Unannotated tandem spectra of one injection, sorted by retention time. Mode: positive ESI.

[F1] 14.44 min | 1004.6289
#m/z	Rel. Int.
71.0736	1.6
86.0969	17.4
90.0678	1.4
98.9844	1.4
104.1073	1.1
124.9998	9.9
184.0731	100.0
185.0767	2.0
810.5993	29.4
811.6030	6.2

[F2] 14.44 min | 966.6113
#m/z	Rel. Int.
71.0735	1.1
86.0970	15.5
92.0205	1.4
124.9998	8.6
184.0732	100.0
185.0772	2.0
772.5839	29.3
773.5887	5.2

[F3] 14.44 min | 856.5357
#m/z	Rel. Int.
60.0816	3.3
71.0735	1.2
86.0970	18.8
92.0210	1.0
104.1072	1.4
124.9999	11.1
184.0732	100.0
185.0770	4.1
856.5349	9.0

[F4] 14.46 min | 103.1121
#m/z	Rel. Int.
53.0030	33.2
54.0108	2.3
55.0185	2.4
58.0660	8.8
59.0499	8.5
60.0452	16.7
60.0533	8.9
60.0815	2.0
61.0292	100.0
67.9899	6.0
72.0812	2.5
74.0970	19.3
84.0816	1.8
92.0226	8.0

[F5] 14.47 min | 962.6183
#m/z	Rel. Int.
71.0736	1.2
86.0969	16.4
98.9845	1.1
104.1074	1.9
124.9998	9.4
184.0731	100.0
185.0770	1.8
768.5891	27.3
769.5920	5.1

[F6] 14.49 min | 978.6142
#m/z	Rel. Int.
71.0735	1.3
86.0970	15.8
92.0223	1.7
98.9843	1.8
104.1072	1.1
124.9999	9.3
184.0732	100.0
185.0765	2.0
784.5839	28.1
785.5861	4.5

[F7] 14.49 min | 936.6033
#m/z	Rel. Int.
86.0970	15.9
124.9999	8.5
184.0732	100.0
185.0763	1.8
742.5737	25.0
743.5767	4.0

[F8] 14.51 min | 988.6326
#m/z	Rel. Int.
71.0737	1.6
86.0969	16.6
98.9845	1.2
104.1074	2.1
124.9998	10.2
184.0731	100.0
185.0768	2.0
794.6044	27.4
795.6081	4.8

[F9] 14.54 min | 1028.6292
#m/z	Rel. Int.
86.0969	18.3
98.9845	1.5
104.1073	1.3
124.9998	11.3
184.0731	100.0
185.0767	1.7
834.5995	31.3
835.6020	5.9

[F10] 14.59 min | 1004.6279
#m/z	Rel. Int.
71.0736	1.3
86.0970	16.2
90.0679	1.5
92.0222	1.2
98.9846	1.3
104.1072	1.1
124.9998	9.1
184.0732	100.0
185.0771	1.8
810.5997	30.3
811.6033	6.8

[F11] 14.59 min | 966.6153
#m/z	Rel. Int.
86.0970	16.0
98.9846	1.5
125.0000	8.4
184.0732	100.0
185.0769	3.3
771.6028	2.6
772.5848	26.6
773.5888	4.3

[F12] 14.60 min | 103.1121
#m/z	Rel. Int.
53.0031	32.7
54.0107	1.8
58.0659	9.0
59.0500	9.8
60.0452	15.9
60.0533	9.9
60.0815	2.0
61.0292	100.0
67.9900	4.1
72.0814	1.7
74.0971	12.7
84.0813	4.7
92.0186	2.3
92.0241	3.0

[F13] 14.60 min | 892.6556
#m/z	Rel. Int.
67.0548	1.2
81.0705	1.5
86.0970	15.5
92.0220	1.5
95.0858	1.1
104.1071	1.0
124.9997	9.2
184.0733	100.0
192.1019	3.9
601.5211	7.1
602.5178	1.1
603.5334	1.3
834.5995	18.7
835.6026	4.7

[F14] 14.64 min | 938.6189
#m/z	Rel. Int.
71.0737	1.2
86.0970	15.2
98.9845	1.2
104.1074	1.7
124.9999	8.2
184.0732	100.0
185.0765	1.8
744.5893	26.6
745.5922	4.5

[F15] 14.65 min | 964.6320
#m/z	Rel. Int.
71.0734	1.3
86.0970	15.0
92.0241	1.3
98.9845	1.2
104.1073	1.3
125.0000	9.5
184.0732	100.0
185.0768	3.0
769.5864	1.6
770.6041	25.3
771.6077	5.4

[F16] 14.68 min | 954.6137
#m/z	Rel. Int.
71.0736	4.7
86.0969	17.2
98.9846	22.7
104.1073	1.4
124.9998	9.9
184.0731	100.0
185.0768	1.6
760.5840	29.9
761.5879	6.5

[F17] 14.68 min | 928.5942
#m/z	Rel. Int.
71.0735	1.0
86.0969	14.8
124.9996	9.5
184.0731	100.0
185.0766	3.2
734.5666	19.9
735.5689	3.8

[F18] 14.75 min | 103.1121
#m/z	Rel. Int.
53.0031	50.9
53.9982	1.7
54.0108	3.4
55.0186	5.8
58.0658	1.9
59.0500	12.7
60.0452	14.7
60.0532	8.7
61.0292	100.0
61.0851	1.5
67.9899	8.4
74.0972	2.9
84.0811	5.3
92.0215	10.2

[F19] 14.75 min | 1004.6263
#m/z	Rel. Int.
71.0737	1.4
86.0969	18.3
90.0678	1.5
98.9843	1.3
104.1073	1.4
124.9998	11.1
184.0731	100.0
185.0766	2.2
810.5994	30.7
811.6028	6.3

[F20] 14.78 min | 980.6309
#m/z	Rel. Int.
71.0735	1.3
86.0969	16.8
98.9845	1.2
104.1073	1.4
124.9998	9.9
184.0731	100.0
185.0769	2.0
786.5995	25.4
787.6035	4.8

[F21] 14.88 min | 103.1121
#m/z	Rel. Int.
53.0030	46.9
53.9983	2.4
54.0108	2.0
55.0186	1.8
58.0658	2.4
59.0499	11.5
60.0452	14.7
60.0533	8.4
61.0292	100.0
67.9899	2.7
74.0970	5.0
84.0813	4.2
92.0182	2.2
92.0243	4.8

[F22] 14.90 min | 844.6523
#m/z	Rel. Int.
60.0816	2.7
71.0735	1.3
86.0969	15.6
104.1071	1.3
124.9998	7.8
184.0732	100.0
185.0770	1.5
786.5992	14.6
787.6007	2.5

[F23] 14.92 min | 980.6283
#m/z	Rel. Int.
71.0735	1.2
86.0969	15.9
98.9844	1.1
104.1072	1.2
124.9997	9.2
184.0471	1.1
184.0730	100.0
185.0765	1.7
786.5989	26.7
787.6019	4.4

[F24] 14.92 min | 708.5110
#m/z	Rel. Int.
57.0707	11.9
327.0775	33.8
383.1402	53.8
384.1435	5.8
439.2028	55.0
440.2052	6.3
495.2653	100.0
496.2694	13.4
551.3282	44.9
552.3314	7.5
607.3900	27.7
663.4529	76.8
664.4565	14.5
708.5098	17.9

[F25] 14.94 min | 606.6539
#m/z	Rel. Int.
55.0300	1.4
57.0707	10.7
71.0861	2.8
147.1168	1.2
251.0471	1.6
298.3091	1.7
327.0773	25.4
340.3910	1.4
354.3719	1.8
383.1401	18.2
439.2029	25.0
495.2651	34.1
551.3280	19.3
606.6539	100.0

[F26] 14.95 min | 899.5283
#m/z	Rel. Int.
92.0246	1.2
116.9680	90.8
118.9837	1.1
134.9784	7.7
152.9887	3.9
184.0735	2.2
195.0358	100.0
196.0392	2.5
237.0825	85.8
238.0865	2.9

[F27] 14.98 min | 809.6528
#m/z	Rel. Int.
60.0815	3.5
71.0735	1.1
86.0969	18.4
104.1072	1.3
124.9998	10.1
146.9816	1.9
184.0731	100.0
185.0767	1.5
809.6601	2.7

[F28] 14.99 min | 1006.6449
#m/z	Rel. Int.
71.0736	1.5
86.0969	17.1
98.9845	1.4
104.1073	1.4
124.9998	10.6
184.0731	100.0
185.0766	1.6
812.6155	29.7
813.6183	5.3

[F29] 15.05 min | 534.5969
#m/z	Rel. Int.
55.0550	1.3
57.0707	2.7
69.0706	2.7
71.0862	1.6
83.0860	1.6
85.1017	0.9
282.3152	2.6
284.3302	2.9
534.5963	100.0

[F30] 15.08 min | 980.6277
#m/z	Rel. Int.
71.0735	1.2
86.0970	15.4
98.9847	1.6
104.1076	1.6
124.9998	9.6
184.0732	100.0
185.0768	2.3
786.5996	26.3
787.6027	6.1

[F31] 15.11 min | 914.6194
#m/z	Rel. Int.
80.0666	1.1
86.0969	13.9
104.1074	2.1
124.9998	8.7
184.0731	100.0
185.0768	2.3
720.5893	24.0
721.5931	4.3

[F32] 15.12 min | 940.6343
#m/z	Rel. Int.
71.0736	1.0
82.9574	1.2
86.0969	15.3
98.9845	1.0
104.1074	1.5
124.9998	8.6
184.0731	100.0
185.0769	2.0
746.6051	24.7
747.6082	4.6

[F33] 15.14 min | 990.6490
#m/z	Rel. Int.
71.0736	1.3
86.0970	15.8
98.9844	1.1
104.1074	1.7
124.9998	9.7
184.0731	100.0
185.0768	2.0
796.6205	27.1
797.6238	6.0

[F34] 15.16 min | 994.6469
#m/z	Rel. Int.
71.0735	1.3
86.0969	16.5
88.9587	1.3
98.9844	1.1
104.1074	1.4
124.9998	10.6
184.0731	100.0
185.0764	2.5
799.6286	1.4
800.6152	28.3
801.6199	6.0

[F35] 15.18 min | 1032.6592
#m/z	Rel. Int.
86.0969	16.9
98.9845	1.5
104.1074	1.3
124.9998	10.6
184.0731	100.0
185.0767	1.8
838.6307	32.3
839.6339	6.1

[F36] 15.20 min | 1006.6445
#m/z	Rel. Int.
71.0735	1.2
86.0970	16.4
98.9847	1.5
104.1075	1.5
124.9999	10.3
184.0732	100.0
185.0769	1.8
812.6157	28.3
813.6178	4.8

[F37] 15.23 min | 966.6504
#m/z	Rel. Int.
71.0736	1.2
86.0970	15.7
98.9846	1.1
104.1073	1.6
124.9998	8.9
184.0732	100.0
185.0768	2.3
772.6203	28.0
773.6241	4.6

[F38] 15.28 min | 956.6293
#m/z	Rel. Int.
71.0736	1.0
86.0970	15.3
98.9844	1.0
104.1076	1.2
124.9999	8.7
184.0732	100.0
185.0765	1.9
762.5997	26.9
763.6048	4.2

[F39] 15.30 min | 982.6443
#m/z	Rel. Int.
71.0736	1.3
86.0969	16.3
98.9845	1.3
104.1073	1.3
124.9999	9.4
184.0731	100.0
185.0766	1.9
788.6154	26.7
789.6184	4.5

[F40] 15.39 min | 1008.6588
#m/z	Rel. Int.
71.0736	1.5
86.0969	16.1
92.0221	1.1
98.9846	1.9
104.1071	1.1
124.9998	10.5
184.0731	100.0
185.0767	3.9
813.6792	1.5
814.6305	27.4
815.6349	5.0

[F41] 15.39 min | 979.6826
#m/z	Rel. Int.
86.0969	15.3
98.9845	1.5
104.1074	1.8
124.9998	10.5
184.0731	100.0
185.0761	1.4
785.6522	15.8
786.6581	2.2

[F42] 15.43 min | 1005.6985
#m/z	Rel. Int.
71.0735	1.4
86.0969	15.0
98.9845	1.5
104.1074	1.3
124.9998	9.2
184.0731	100.0
185.0766	1.6
811.6684	17.5
812.6744	2.6

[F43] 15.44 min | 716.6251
#m/z	Rel. Int.
57.0707	2.5
58.0669	4.4
71.0861	3.2
81.0704	2.4
92.0205	1.8
95.0859	2.3
109.1014	1.9
135.1164	1.8
147.1165	2.7
161.1319	2.2
270.3155	1.9
369.3512	11.5
522.5969	100.0
523.6002	14.2

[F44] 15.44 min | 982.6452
#m/z	Rel. Int.
71.0736	1.2
86.0969	16.6
98.9846	1.4
104.1072	1.1
124.9998	9.4
184.0731	100.0
185.0766	5.3
787.6345	2.0
788.6154	25.6
789.6174	4.7

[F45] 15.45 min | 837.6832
#m/z	Rel. Int.
60.0815	3.3
67.0549	1.4
71.0736	1.8
81.0705	1.6
86.0969	22.9
95.0860	1.4
104.1072	1.5
124.9998	10.2
146.9816	11.7
184.0731	100.0
185.0767	2.4
654.5497	1.0

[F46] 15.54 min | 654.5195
#m/z	Rel. Int.
60.0451	1.3
83.0862	1.0
242.2480	3.2
250.2531	1.1
280.2629	7.1
298.2745	6.3
316.2849	2.7
320.2554	13.0
339.2882	1.1
356.2314	2.1
596.5659	3.8
618.5426	52.2
619.5458	11.6
654.5190	100.0

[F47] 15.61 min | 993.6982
#m/z	Rel. Int.
86.0969	14.3
98.9844	1.3
104.1074	1.3
124.9998	9.5
184.0731	100.0
185.0767	1.6
799.6674	17.7
800.6716	3.2

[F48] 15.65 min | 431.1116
#m/z	Rel. Int.
85.1016	1.2
92.0185	2.3
92.0238	4.0
116.9682	100.0
134.9786	7.4
143.1145	1.0
152.9891	2.0
165.0911	6.0
195.0360	100.0
196.0392	1.7
237.0827	78.3
238.0853	2.4
261.9641	1.3
401.0029	1.3

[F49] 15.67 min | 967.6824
#m/z	Rel. Int.
71.0736	1.1
86.0969	14.1
98.9845	1.2
104.1073	1.4
124.9998	9.7
184.0731	100.0
185.0768	1.9
773.6516	14.9
774.6495	4.1

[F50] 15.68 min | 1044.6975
#m/z	Rel. Int.
86.0969	17.2
98.9846	1.8
104.1072	1.9
124.9998	11.1
184.0731	100.0
185.0765	2.0
850.6668	27.7
851.6694	7.2

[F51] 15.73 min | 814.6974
#m/z	Rel. Int.
60.0815	3.5
71.0737	1.1
86.0969	17.2
87.1003	1.1
104.1073	1.5
124.9998	10.2
184.0731	100.0
185.0767	6.6

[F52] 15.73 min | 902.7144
#m/z	Rel. Int.
71.0733	1.3
86.0969	18.8
104.1074	2.3
124.9998	10.1
184.0731	100.0
185.0765	2.9

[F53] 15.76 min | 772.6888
#m/z	Rel. Int.
57.0706	2.0
60.0816	1.5
71.0862	1.5
86.0969	7.2
116.9681	12.6
124.9998	4.6
134.9783	1.1
184.0731	48.7
195.0358	13.9
237.0826	13.4
284.3307	4.4
536.6122	100.0
537.6152	13.6

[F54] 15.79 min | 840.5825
#m/z	Rel. Int.
86.0970	2.3
116.9681	68.2
124.9999	1.4
134.9784	2.3
152.9889	1.8
184.0732	10.8
195.0359	100.0
196.0393	2.1
646.5554	1.2

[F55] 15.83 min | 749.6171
#m/z	Rel. Int.
59.0612	52.7
60.0816	91.0
86.0969	16.0
92.0199	2.5
118.0499	3.1
124.9999	10.1
136.0157	3.0
184.0732	100.0
185.0770	5.7
374.2452	4.5
392.2550	14.7
672.5319	4.9
690.5355	2.3
749.6175	5.5

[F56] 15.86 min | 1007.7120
#m/z	Rel. Int.
71.0736	1.2
86.0969	15.5
98.9845	1.4
104.1072	1.4
124.9998	9.8
184.0731	100.0
185.0768	1.9
813.6832	17.4
814.6861	3.5

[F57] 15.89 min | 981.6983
#m/z	Rel. Int.
71.0736	1.5
86.0969	14.8
98.9844	1.1
104.1073	1.5
124.9998	10.0
184.0730	100.0
185.0767	1.7
787.6677	17.1
788.6707	3.4

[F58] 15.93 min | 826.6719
#m/z	Rel. Int.
60.0816	3.5
86.0970	18.2
104.1073	2.0
124.9999	9.4
184.0732	100.0
185.0767	2.3
252.2680	4.8
264.2682	26.4
265.2720	2.3
282.2798	2.3
628.6011	3.2
646.6130	3.9
808.6648	3.7
826.6662	8.7

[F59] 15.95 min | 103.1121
#m/z	Rel. Int.
53.0030	40.8
58.0659	10.4
59.0498	7.3
60.0453	17.5
60.0532	11.2
60.0816	4.0
61.0292	100.0
61.0542	1.9
67.9900	7.6
74.0973	14.4
84.0815	2.9
87.0689	1.9
88.0191	1.9
92.0213	15.4

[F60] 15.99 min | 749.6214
#m/z	Rel. Int.
57.0706	1.5
59.0612	34.8
60.0815	100.0
71.0862	1.3
81.0704	2.0
86.0968	2.4
88.0398	1.4
95.0861	1.6
118.0502	1.3
125.0001	1.4
184.0731	14.1
392.2561	6.8
672.5325	6.3
690.5469	1.4

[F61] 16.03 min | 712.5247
#m/z	Rel. Int.
81.0704	1.0
83.0862	0.9
86.0244	0.9
92.0212	3.9
95.0859	1.9
254.2477	1.0
356.2811	2.2
378.2609	6.8
394.2570	0.9
395.2596	1.8
396.2608	1.1
676.5474	51.0
677.5504	8.1
712.5242	100.0

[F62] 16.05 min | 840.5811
#m/z	Rel. Int.
60.0452	3.2
74.0606	3.8
86.0969	9.8
116.9681	82.8
124.9998	5.5
184.0731	62.0
185.0770	2.8
195.0359	100.0
280.2638	2.8
316.2393	3.8
334.2501	2.7
348.2656	4.2
646.5529	28.5
647.5560	5.3

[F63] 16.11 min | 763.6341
#m/z	Rel. Int.
59.0611	100.0
60.0815	76.3
81.0704	1.9
100.0396	4.2
118.0498	2.0
132.0655	2.5
136.0161	2.6
184.0730	4.7
263.2319	1.9
374.2361	5.1
406.2616	14.5
672.5063	2.2
686.5194	2.8
704.5277	2.3

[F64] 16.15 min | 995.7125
#m/z	Rel. Int.
86.0969	14.7
98.9844	1.1
104.1072	1.4
124.9997	9.3
184.0730	100.0
185.0765	1.7
801.6826	17.2
802.6863	3.7

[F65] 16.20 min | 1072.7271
#m/z	Rel. Int.
81.0703	1.1
86.0969	16.8
95.0858	1.3
98.9845	1.4
104.1073	1.8
124.9998	11.7
184.0731	100.0
185.0767	1.8
306.2787	14.8
307.2823	3.4
651.5330	3.5
652.5353	1.9
878.6981	32.3
879.7014	6.8

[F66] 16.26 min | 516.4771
#m/z	Rel. Int.
57.0706	8.5
58.0658	3.0
71.0862	3.8
72.0812	2.4
85.1018	3.2
92.0216	4.0
255.2300	2.3
269.2462	3.8
277.3325	1.9
338.3778	100.0
339.3802	7.6
366.4093	10.7
495.7640	1.9
516.4768	52.8

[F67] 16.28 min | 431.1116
#m/z	Rel. Int.
92.0194	4.2
92.0256	1.4
116.9681	100.0
134.9784	7.8
152.9891	4.3
164.0831	1.0
165.0910	6.6
166.0945	3.1
195.0099	1.2
195.0359	94.4
237.0827	79.2
237.1072	1.5
238.0864	3.1

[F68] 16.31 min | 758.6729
#m/z	Rel. Int.
57.0707	2.1
69.0705	1.0
71.0862	2.3
85.1017	1.2
86.0969	3.6
124.9997	1.8
184.0731	21.8
284.3311	1.8
312.3626	1.8
339.2887	3.1
420.3221	1.3
564.6434	100.0
565.6470	18.3

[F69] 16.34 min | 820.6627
#m/z	Rel. Int.
60.0815	0.7
69.0705	0.7
81.0704	0.5
86.0968	3.7
92.0238	1.5
125.0000	2.3
178.0864	0.6
184.0732	18.6
185.0759	3.1
186.0780	2.0
203.0531	0.7
640.5945	0.6
820.6621	100.0

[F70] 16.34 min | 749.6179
#m/z	Rel. Int.
59.0611	44.1
60.0815	100.0
81.0705	3.4
86.0241	3.5
88.0396	2.8
92.0221	3.3
95.0858	3.4
118.0497	3.4
184.0729	4.2
263.2375	2.5
338.2682	2.8
392.2556	13.9
672.5310	16.8
673.5369	3.2

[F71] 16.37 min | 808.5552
#m/z	Rel. Int.
81.0705	1.2
92.0207	1.2
116.9681	72.1
134.9786	2.7
152.9892	2.2
184.0736	1.1
195.0359	100.0
196.0392	2.6
224.2374	1.1
280.2623	2.5
316.2399	13.4
334.2504	5.8
614.5265	20.5
615.5298	3.5

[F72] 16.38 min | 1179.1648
#m/z	Rel. Int.
284.3318	1.1
312.3612	1.7
564.6436	100.0
565.6470	69.1
566.6503	15.1
567.6520	1.1

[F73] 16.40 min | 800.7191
#m/z	Rel. Int.
57.0707	2.0
60.0815	1.6
71.0862	1.6
86.0969	7.2
116.9681	14.4
124.9999	3.9
134.9787	1.1
184.0732	49.1
195.0360	14.8
237.0826	12.4
284.3306	1.4
312.3611	1.6
564.6436	100.0
565.6469	17.3

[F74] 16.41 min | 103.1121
#m/z	Rel. Int.
53.0030	27.3
53.9981	2.5
54.0066	1.6
54.0108	2.2
55.0185	2.1
58.0659	10.6
59.0500	11.5
60.0452	19.6
60.0532	11.3
60.0815	9.8
61.0292	100.0
67.9898	3.4
72.0812	2.9
74.0970	18.9

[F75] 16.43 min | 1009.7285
#m/z	Rel. Int.
71.0736	1.3
86.0969	15.1
98.9845	1.3
104.1073	1.5
124.9998	9.3
184.0731	100.0
185.0765	1.8
306.2786	2.1
307.2817	2.1
815.6991	17.6
816.7017	3.6

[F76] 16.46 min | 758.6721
#m/z	Rel. Int.
57.0707	2.4
60.0814	1.0
71.0861	1.8
85.1019	1.3
86.0970	6.3
124.9999	3.3
184.0732	39.4
256.2994	1.1
284.3307	1.9
312.3629	1.8
340.3936	1.1
369.3507	1.3
564.6436	100.0
565.6469	18.9

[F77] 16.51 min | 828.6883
#m/z	Rel. Int.
59.0612	4.5
60.0815	3.5
86.0969	18.1
116.9682	6.3
124.9998	9.5
128.0705	3.0
184.0731	100.0
185.0766	3.0
195.0359	8.5
264.2680	16.2
590.6623	3.5
591.6623	17.0
592.6659	5.3
828.6855	6.7

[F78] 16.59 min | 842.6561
#m/z	Rel. Int.
60.0815	1.5
86.0969	7.5
116.9681	66.8
117.9716	1.1
124.9998	4.3
134.9784	3.1
152.9889	2.1
184.0731	46.3
185.0766	2.1
195.0359	100.0
196.0395	2.1
264.2678	1.7
278.2839	1.6

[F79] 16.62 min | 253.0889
#m/z	Rel. Int.
59.0612	100.0
90.9163	2.5
92.0224	5.0
108.9268	42.4
116.9682	47.1
126.9371	7.6
132.9630	12.2
150.9556	3.6
168.9838	27.8
193.0023	3.9
195.0359	45.9
211.0305	4.1

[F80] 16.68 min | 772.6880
#m/z	Rel. Int.
57.0707	2.6
71.0862	1.6
83.0861	3.6
85.1018	1.6
100.1125	16.5
116.9682	1.9
184.0732	8.4
195.0362	2.1
270.3156	1.6
308.2946	3.1
340.3947	1.4
536.6136	1.5
578.6592	100.0
579.6626	15.4

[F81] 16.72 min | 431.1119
#m/z	Rel. Int.
92.0220	5.5
116.9681	98.3
134.9782	7.2
152.9888	3.5
165.0903	4.0
195.0359	100.0
196.0392	2.9
237.0580	1.4
237.0825	70.3
237.1072	1.2
238.0868	2.2

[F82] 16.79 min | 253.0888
#m/z	Rel. Int.
59.0612	100.0
90.9164	2.3
108.9268	56.4
116.9682	55.3
126.9370	8.5
132.9630	13.5
134.9785	1.2
150.9557	4.7
150.9736	2.4
152.9891	1.2
168.9839	34.0
193.0023	3.2
195.0361	39.0
211.0302	4.2

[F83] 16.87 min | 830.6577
#m/z	Rel. Int.
60.0815	2.3
86.0969	10.6
116.9681	72.6
124.9997	6.4
134.9784	3.7
152.9888	2.6
184.0731	61.5
185.0766	3.4
195.0358	100.0
196.0394	3.5
237.0825	5.0
592.6749	6.2
593.6781	33.3
594.6812	10.4

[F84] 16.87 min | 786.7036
#m/z	Rel. Int.
57.0707	2.1
71.0861	1.9
85.1016	1.0
86.0969	5.1
124.9998	3.2
184.0731	32.3
185.0768	1.0
284.3310	2.6
340.3933	2.3
592.6746	100.0
593.6778	17.4

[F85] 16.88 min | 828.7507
#m/z	Rel. Int.
71.0862	2.0
86.0969	1.7
116.9681	14.1
134.9788	1.3
184.0732	9.5
195.0359	17.3
237.0827	14.5
284.3307	2.6
340.3934	2.0
592.6749	100.0
593.6778	16.4

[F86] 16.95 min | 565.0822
#m/z	Rel. Int.
116.9681	60.1
118.9836	3.7
134.9785	2.7
159.0145	2.8
184.8557	3.7
192.8975	1.9
195.0359	100.0
196.0393	2.7
268.9489	6.5
310.9965	5.4
329.0067	10.6
353.0430	2.8
371.0538	66.9
372.0573	4.1

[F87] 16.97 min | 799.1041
#m/z	Rel. Int.
86.0968	1.9
184.0732	10.2
217.0177	100.0
218.0211	2.1
393.0355	1.3
411.0463	25.5
412.0475	1.2

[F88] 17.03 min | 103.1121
#m/z	Rel. Int.
53.0031	39.6
55.0186	2.5
58.0659	11.1
59.0499	12.7
60.0452	18.7
60.0532	12.9
60.0816	20.4
61.0292	100.0
67.9901	2.3
72.0816	2.0
74.0970	30.1
78.9541	1.7
84.0816	2.0
92.0211	8.7

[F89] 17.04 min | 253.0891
#m/z	Rel. Int.
59.0612	100.0
95.0861	1.3
108.9268	52.7
116.9681	45.9
126.9369	9.5
132.9628	13.2
150.9558	4.1
152.9894	1.2
168.9838	35.1
193.0030	4.8
195.0361	36.6
211.0310	3.7

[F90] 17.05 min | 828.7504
#m/z	Rel. Int.
71.0862	2.6
85.1018	1.9
86.0969	1.6
116.9681	29.3
134.9785	1.7
152.9892	1.3
184.0732	9.6
195.0360	37.0
237.0826	12.7
261.2220	1.3
284.3298	2.6
340.3928	2.3
592.6750	100.0
593.6780	16.5

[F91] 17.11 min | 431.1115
#m/z	Rel. Int.
85.0652	1.1
116.9682	90.5
118.9836	1.1
134.9786	6.9
152.9889	3.8
165.0910	2.7
195.0360	100.0
196.0394	2.1
237.0579	1.2
237.0827	75.5
238.0858	2.1

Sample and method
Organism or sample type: Homo sapiens
Instrument: Q-Exactive MS
Study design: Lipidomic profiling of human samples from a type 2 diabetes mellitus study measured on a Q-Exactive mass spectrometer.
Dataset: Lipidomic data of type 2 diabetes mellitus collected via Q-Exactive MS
